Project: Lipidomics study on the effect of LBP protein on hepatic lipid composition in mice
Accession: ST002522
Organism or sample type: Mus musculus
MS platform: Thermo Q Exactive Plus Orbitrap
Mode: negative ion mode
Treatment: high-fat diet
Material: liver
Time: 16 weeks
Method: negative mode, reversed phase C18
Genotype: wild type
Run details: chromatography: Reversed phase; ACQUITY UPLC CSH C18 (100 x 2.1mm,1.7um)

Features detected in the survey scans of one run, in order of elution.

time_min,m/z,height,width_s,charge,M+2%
19.93,590.179,4.7e4,72,-,-
19.93,244.930,4.6e4,79,-,-
19.96,429.857,1.4e5,71,-,-
19.96,401.120,1.2e5,185,-,-
20.00,225.895,3.2e5,178,-,-
20.00,499.827,5.5e4,119,-,-
20.02,644.956,7.5e4,91,-,-
20.02,459.078,4.9e4,64,-,-
20.05,317.963,8.7e4,193,-,-
20.05,334.136,6.9e4,182,-,-
20.07,471.329,1.8e5,198,-,-
20.07,486.349,7.5e4,64,-,-
20.07,228.901,6.2e4,67,-,-
20.09,288.857,5.6e4,65,-,-
20.11,333.133,3.5e5,198,-,-
20.11,546.178,9.0e4,94,-,-
20.11,505.134,7.7e4,119,-,-
20.11,272.094,5.0e4,46,-,-
20.14,215.024,5.9e4,53,-,-
20.16,544.181,1.4e5,88,-,-
20.16,263.888,1.1e5,134,-,-
20.18,500.823,1.1e5,58,-,-
20.18,553.836,4.8e4,54,-,-
20.21,221.901,7.6e4,145,-,-
20.21,214.949,5.4e4,15,-,-
20.21,415.107,5.0e4,27,-,-
20.23,232.930,1.3e5,33,-,-
20.23,359.873,9.8e4,31,-,-
20.23,342.005,5.5e4,106,-,-
20.23,230.898,4.7e4,73,-,-
20.25,390.867,1.7e5,109,-,-
20.25,289.888,8.5e4,126,-,-
20.25,415.833,8.2e4,34,-,-
20.25,384.894,7.6e4,38,-,-
20.25,316.907,5.6e4,91,-,-
20.25,377.708,5.2e4,9,-,-
20.25,492.818,4.7e4,18,-,-
20.27,313.863,2.0e5,156,-,-
20.27,375.711,8.9e4,16,-,-
20.27,286.859,6.5e4,56,-,-
20.27,417.831,5.5e4,52,-,-
20.27,483.821,5.3e4,33,-,-
20.27,496.751,4.4e4,67,-,-
20.29,388.823,8.2e4,59,-,-
20.29,379.080,7.9e4,23,-,-
20.29,323.907,5.5e4,57,-,-
20.29,215.064,5.5e4,52,-,-
20.29,354.846,5.0e4,9,-,-
20.29,391.894,5.0e4,30,-,-
20.29,405.078,4.7e4,39,-,-
20.32,357.875,2.6e5,86,1,-
20.32,425.863,2.4e5,25,1,32
20.32,208.063,1.9e5,18,-,-
20.32,296.888,1.5e5,42,-,-
20.32,208.953,1.0e5,91,-,-
20.32,449.810,8.0e4,57,-,-
20.32,218.982,7.9e4,27,-,-
20.32,554.836,6.0e4,29,-,-
20.32,565.831,5.9e4,44,-,-
20.32,551.809,5.3e4,11,-,-
20.32,391.869,4.7e4,69,-,-
20.32,513.057,4.6e4,12,-,-
20.32,490.821,4.6e4,11,-,-
20.34,377.083,2.4e5,29,-,-
20.34,432.862,1.3e5,23,-,-
20.34,233.928,9.2e4,241,-,-
20.34,495.847,7.9e4,15,-,-
20.34,366.872,7.8e4,23,-,-
20.34,276.050,6.7e4,22,-,-
20.34,385.950,5.7e4,86,-,-
20.34,308.868,5.4e4,26,-,-
20.34,303.911,5.4e4,76,-,-
20.34,626.795,4.7e4,10,-,-
20.36,493.850,1.9e5,18,-,-
20.36,368.905,1.6e5,27,1,-
20.36,240.927,1.2e5,30,-,-
20.36,364.875,1.1e5,23,-,-
20.36,298.885,9.9e4,45,-,-
20.36,502.847,9.6e4,16,-,-
20.36,497.844,7.6e4,44,-,-
20.36,453.938,7.3e4,27,-,-
20.36,381.956,6.7e4,22,-,-
20.36,459.881,6.2e4,12,-,-
20.36,299.000,5.5e4,71,-,-
20.36,527.868,5.4e4,25,-,-
20.36,631.822,5.3e4,12,-,-
20.36,560.805,4.9e4,12,-,-
20.36,628.792,4.8e4,6,-,-
20.39,561.837,1.3e5,15,-,-
20.39,398.852,1.3e5,23,-,-
20.39,636.824,1.2e5,14,-,-
20.39,629.825,1.2e5,18,-,-
20.39,458.864,8.7e4,15,-,-
20.39,443.863,8.5e4,22,-,-
20.39,416.844,7.0e4,56,-,-
20.39,484.831,6.2e4,23,-,-
20.39,270.799,5.8e4,11,-,-
20.39,765.797,5.4e4,15,-,-
20.39,663.842,5.1e4,10,-,-
20.39,537.094,5.1e4,23,-,-
20.39,214.953,4.5e4,14,-,-
20.39,274.794,4.5e4,7,-,-
20.41,371.898,2.8e5,56,-,-
20.41,500.849,1.7e5,12,-,-
20.41,568.837,1.7e5,16,-,-
20.41,570.834,1.1e5,19,-,-
20.41,392.854,1.0e5,12,-,-
20.41,704.811,1.0e5,21,-,-
20.41,620.806,9.4e4,15,-,-
20.41,362.734,8.9e4,14,-,-
20.41,434.860,8.3e4,21,-,-
20.41,330.865,8.0e4,44,-,-
20.41,469.107,7.7e4,53,-,-
20.41,638.821,7.4e4,15,-,-
20.41,300.918,7.4e4,22,-,-
20.41,272.796,7.1e4,16,-,-
20.41,528.849,6.9e4,25,-,-
20.41,524.797,6.8e4,18,-,-
20.41,706.809,6.8e4,19,-,-
20.41,655.827,6.8e4,33,-,-
20.41,572.870,6.0e4,21,-,-
20.41,336.892,6.0e4,18,-,-
20.41,517.797,5.0e4,57,-,-
20.43,402.882,3.3e5,19,-,-
20.43,507.872,3.2e5,25,-,-
20.43,575.860,2.2e5,22,-,-
20.43,376.901,1.5e5,23,-,-
20.43,341.107,1.4e5,27,-,-
20.43,466.839,1.4e5,19,-,-
20.43,333.936,1.3e5,34,-,-
20.43,406.878,1.1e5,22,-,-
20.43,394.850,9.9e4,12,-,-
20.43,526.850,9.6e4,15,-,-
20.43,606.844,8.5e4,15,-,-
20.43,552.818,7.7e4,18,-,-
20.43,633.819,6.7e4,14,-,-
20.43,511.849,6.2e4,39,-,-
20.43,396.848,6.1e4,12,-,-
20.43,723.813,6.1e4,29,-,-
20.43,472.867,5.6e4,12,-,-
20.43,587.840,5.5e4,34,-,-
20.43,383.878,5.2e4,19,-,-
20.43,699.809,5.0e4,8,-,-
20.46,387.112,3.8e5,22,1,-
20.46,238.930,3.4e5,25,-,-
20.46,455.099,2.4e5,19,-,-
20.46,404.879,1.8e5,22,-,-
20.46,523.086,1.6e5,15,-,-
20.46,469.911,1.4e5,32,-,-
20.46,334.895,1.2e5,12,-,-
20.46,470.869,9.5e4,17,-,-
20.46,538.857,8.4e4,22,-,-
20.46,519.852,8.2e4,45,-,-
20.46,265.949,8.2e4,34,-,-
20.46,365.909,7.6e4,29,-,-
20.46,674.831,6.8e4,11,-,-
20.46,701.806,5.8e4,10,-,-
20.46,451.865,5.3e4,29,-,-
20.46,563.834,5.0e4,16,-,-
20.48,588.688,4.0e5,21,-,-
20.48,639.853,3.1e5,29,1,-
20.48,643.848,1.9e5,22,-,-
20.48,586.685,1.8e5,21,-,-
20.48,587.687,1.7e5,25,-,-
20.48,469.018,1.3e5,25,-,-
20.48,697.811,9.3e4,21,-,-
20.48,772.797,8.3e4,26,-,-
20.48,688.793,6.6e4,22,-,-
20.48,214.992,5.5e4,15,-,-
20.48,474.866,4.9e4,7,-,-
20.48,549.861,4.7e4,11,-,-
20.50,512.875,2.5e5,25,-,-
20.50,444.888,2.1e5,26,-,-
20.50,308.914,1.8e5,26,-,-
20.50,401.923,1.4e5,32,-,-
20.50,779.821,1.3e5,21,-,-
20.50,588.820,1.1e5,34,-,-
20.50,602.814,9.3e4,23,-,-
20.50,673.867,9.2e4,29,-,-
20.50,611.858,8.3e4,29,-,-
20.50,488.887,5.7e4,10,-,-
20.50,769.795,5.3e4,8,-,-
20.50,608.841,4.8e4,17,-,-
20.52,571.866,3.9e5,30,-,-
20.52,850.815,2.5e5,21,-,-
20.52,537.898,1.3e5,25,-,-
20.52,843.814,1.1e5,23,-,-
20.52,534.826,1.1e5,25,-,-
20.52,986.789,9.8e4,20,-,-
20.52,738.788,5.7e4,11,-,-
20.52,360.972,4.8e4,11,-,-
20.55,775.827,1.6e5,25,-,-
20.55,711.834,1.4e5,22,-,-
20.55,386.937,1.1e5,25,-,-
20.55,412.850,1.0e5,59,-,-
20.55,670.802,8.6e4,23,-,-
20.55,250.963,5.3e4,30,-,-
20.55,569.846,5.1e4,11,-,-
20.55,579.838,4.5e4,11,-,-
20.57,782.827,3.3e5,23,-,-
20.57,707.840,2.6e5,27,-,-
20.57,475.883,1.1e5,30,-,-
20.57,301.544,9.1e4,12,-,-
20.57,815.819,7.7e4,23,-,-
20.57,1074.760,6.5e4,19,-,-
20.57,1054.774,6.3e4,16,-,-
20.57,632.921,6.0e4,15,-,-
20.57,316.936,5.1e4,12,-,-
20.57,501.860,4.5e4,14,-,-
20.59,784.827,1.3e5,22,-,-
20.59,747.833,1.2e5,23,-,-
20.59,679.845,1.1e5,23,-,-
20.59,698.865,1.0e5,14,-,-
20.59,847.808,9.3e4,19,-,-
20.59,826.850,8.5e4,14,-,-
20.59,1058.788,7.4e4,22,-,-
20.59,630.881,6.8e4,15,-,-
20.59,428.959,5.5e4,23,-,-
20.59,231.003,5.4e4,114,-,-
20.59,742.814,4.8e4,12,-,-
20.62,714.840,4.0e5,23,1,44
20.62,876.817,3.2e5,18,1,-
20.62,996.819,3.1e5,15,1,-
20.62,866.796,2.4e5,19,-,-
20.62,922.813,1.9e5,19,-,-
20.62,648.851,1.7e5,22,-,-
20.62,918.802,1.6e5,23,-,-
20.62,1012.793,1.4e5,16,-,-
20.62,605.885,1.2e5,23,-,-
20.62,756.818,1.1e5,19,-,-
20.62,1132.790,9.8e4,16,-,-
20.62,824.806,9.6e4,22,-,-
20.62,343.993,8.7e4,26,-,-
20.62,606.869,7.9e4,23,-,-
20.62,920.801,7.3e4,25,-,-
20.62,731.827,7.3e4,23,-,-
20.62,257.101,5.9e4,23,-,-
20.64,870.799,2.6e5,18,-,-
20.64,944.805,2.5e5,18,-,-
20.64,634.887,2.5e5,22,1,-
20.64,798.808,2.2e5,23,1,33
20.64,662.835,1.9e5,26,-,-
20.64,1064.807,1.7e5,12,-,-
20.64,543.871,1.3e5,25,-,-
20.64,852.813,1.2e5,21,-,-
20.64,911.801,1.1e5,10,-,-
20.64,883.806,9.4e4,19,-,-
20.64,1148.762,8.8e4,12,-,-
20.64,803.817,8.7e4,19,-,-
20.64,915.794,8.2e4,21,-,-
20.64,906.834,8.0e4,15,-,-
20.64,892.792,7.8e4,16,-,-
20.64,960.779,7.6e4,16,-,-
20.64,980.773,7.5e4,18,-,-
20.64,753.849,7.5e4,11,-,-
20.64,964.798,7.4e4,12,-,-
20.64,840.784,6.8e4,26,-,-
20.64,564.933,6.3e4,19,-,-
20.64,1142.748,6.3e4,12,-,-
20.64,685.833,5.3e4,11,-,-
20.64,432.923,5.3e4,21,-,-
20.64,214.949,5.1e4,55,-,-
20.64,831.829,4.8e4,12,-,-
20.64,791.800,4.7e4,16,-,-
20.66,786.839,4.2e5,19,1,15
20.66,758.862,1.4e5,12,-,-
20.66,760.837,1.3e5,20,1,-
20.66,719.855,1.3e5,15,-,-
20.66,828.823,1.2e5,20,1,33
20.66,1006.774,1.1e5,12,-,-
20.66,1080.780,1.0e5,14,-,-
20.66,690.875,9.4e4,16,-,-
20.66,838.848,9.1e4,25,-,-
20.66,494.614,8.8e4,40,-,-
20.66,763.840,7.7e4,16,-,-
20.66,855.829,7.6e4,16,-,-
20.66,341.267,6.6e4,46,-,-
20.66,492.614,5.5e4,40,-,-
20.66,744.861,5.0e4,26,-,-
20.66,215.836,5.0e4,30,-,-
20.66,758.826,5.0e4,17,-,-
20.68,730.821,2.3e5,19,-,-
20.68,526.866,2.3e5,16,-,-
20.68,332.920,2.2e5,34,-,-
20.68,938.787,1.5e5,20,-,-
20.68,1002.771,1.5e5,19,-,-
20.68,770.861,1.4e5,18,-,-
20.68,990.800,1.2e5,21,-,-
20.68,844.799,1.1e5,16,-,-
20.68,651.868,1.1e5,17,1,-
20.68,766.853,1.1e5,11,-,-
20.68,780.820,1.1e5,25,-,-
20.68,1070.757,8.8e4,16,-,-
20.68,834.839,8.7e4,12,-,-
20.68,735.829,7.6e4,27,-,-
20.68,736.827,7.5e4,18,-,-
20.68,674.857,6.8e4,18,-,-
20.68,826.812,6.6e4,18,-,-
20.68,595.855,6.6e4,12,-,-
20.68,540.901,6.4e4,23,-,-
20.68,296.949,6.0e4,33,-,-
20.68,474.850,5.9e4,22,-,-
20.68,1018.747,5.4e4,17,-,-
20.68,520.883,5.4e4,14,-,-
20.68,693.852,4.7e4,10,-,-
20.71,802.812,3.9e5,22,-,-
20.71,566.900,2.9e5,26,1,-
20.71,458.877,2.5e5,22,-,-
20.71,390.889,2.0e5,29,-,-
20.71,934.785,1.9e5,19,1,-
20.71,708.824,1.3e5,25,-,-
20.71,688.830,1.0e5,16,-,-
20.71,318.950,1.0e5,23,-,-
20.71,538.880,8.4e4,23,-,-
20.71,996.757,8.1e4,15,-,-
20.71,896.811,7.8e4,22,-,-
20.71,484.868,7.1e4,23,-,-
20.71,746.798,7.0e4,19,-,-
20.71,789.847,6.9e4,11,-,-
20.71,447.906,6.9e4,26,-,-
20.71,406.863,6.4e4,28,-,-
20.71,301.540,6.1e4,14,-,-
20.73,400.906,3.3e5,30,-,-
20.73,498.912,3.1e5,26,1,-
20.73,702.874,2.1e5,18,1,-
20.73,572.849,1.4e5,25,-,-
20.73,682.811,1.3e5,21,-,-
20.73,818.787,1.0e5,18,-,-
20.73,928.764,9.4e4,15,-,-
20.73,599.853,8.7e4,23,-,-
20.73,950.759,8.6e4,21,-,-
20.73,264.933,8.2e4,29,-,-
20.73,532.864,6.9e4,33,-,-
20.73,600.852,6.5e4,34,-,-
20.73,433.872,6.1e4,38,-,-
20.73,822.807,5.4e4,19,-,-
20.73,215.065,5.4e4,44,-,-
20.73,542.837,4.8e4,22,-,-
20.73,316.034,4.7e4,15,-,-
20.75,294.951,3.6e5,48,-,-
20.75,254.915,3.2e5,51,-,-
20.75,854.826,2.8e5,20,-,-
20.75,430.925,2.8e5,34,1,-
20.75,322.902,2.4e5,37,-,-
20.75,594.851,2.1e5,15,-,-
20.75,624.864,1.3e5,28,-,-
20.75,692.851,1.3e5,28,-,-
20.75,404.926,1.2e5,37,-,-
20.75,393.891,1.1e5,32,-,-
20.75,620.842,1.0e5,19,-,-
20.75,792.789,1.0e5,30,-,-
20.75,656.813,9.8e4,34,-,-
20.75,886.773,9.7e4,23,-,-
20.75,882.772,9.0e4,21,-,-
20.75,496.946,7.1e4,23,-,-
20.75,932.770,7.1e4,18,-,-
20.75,365.886,6.7e4,16,-,-
20.75,689.800,6.3e4,18,-,-
20.75,1000.754,6.0e4,12,-,-
20.75,314.930,5.9e4,25,-,-
20.75,470.892,5.9e4,28,-,-
20.75,871.805,5.6e4,20,-,-
20.75,804.814,5.4e4,21,-,-
20.75,1064.743,4.8e4,5,-,-
20.77,776.812,1.4e5,23,-,-
20.77,750.799,1.2e5,25,-,-
20.77,640.837,1.1e5,33,-,-
20.77,864.782,1.1e5,14,-,-
20.77,556.877,1.0e5,29,-,-
20.77,912.787,9.5e4,19,-,-
20.77,814.784,8.6e4,16,-,-
20.77,672.793,7.9e4,25,-,-
20.77,696.857,7.2e4,30,-,-
20.77,944.746,7.2e4,14,-,-
20.77,608.888,7.0e4,15,-,-
20.77,868.790,7.0e4,25,-,-
20.77,488.889,6.9e4,26,-,-
20.77,678.811,6.9e4,12,-,-
20.77,673.828,6.5e4,37,-,-
20.77,472.914,6.0e4,26,-,-
20.77,568.899,5.2e4,11,-,-
20.80,734.824,4.2e5,25,-,-
20.80,860.776,9.0e4,30,-,-
20.80,848.807,8.3e4,34,-,-
20.80,764.844,7.8e4,15,-,-
20.80,838.782,7.7e4,34,-,-
20.80,770.795,7.7e4,37,-,-
20.80,552.855,7.3e4,36,-,-
20.80,916.795,6.2e4,25,-,-
20.80,215.986,6.2e4,26,-,-
20.82,608.806,3.7e5,6,-,-
20.82,676.793,3.6e5,6,-,-
20.82,384.859,2.6e5,25,-,-
20.82,744.780,2.2e5,6,-,-
20.82,660.820,2.2e5,37,-,-
20.82,392.893,2.1e5,21,-,-
20.82,410.862,2.1e5,19,-,-
20.82,614.824,1.6e5,19,-,-
20.82,796.794,1.6e5,12,-,-
20.82,728.807,1.4e5,30,-,-
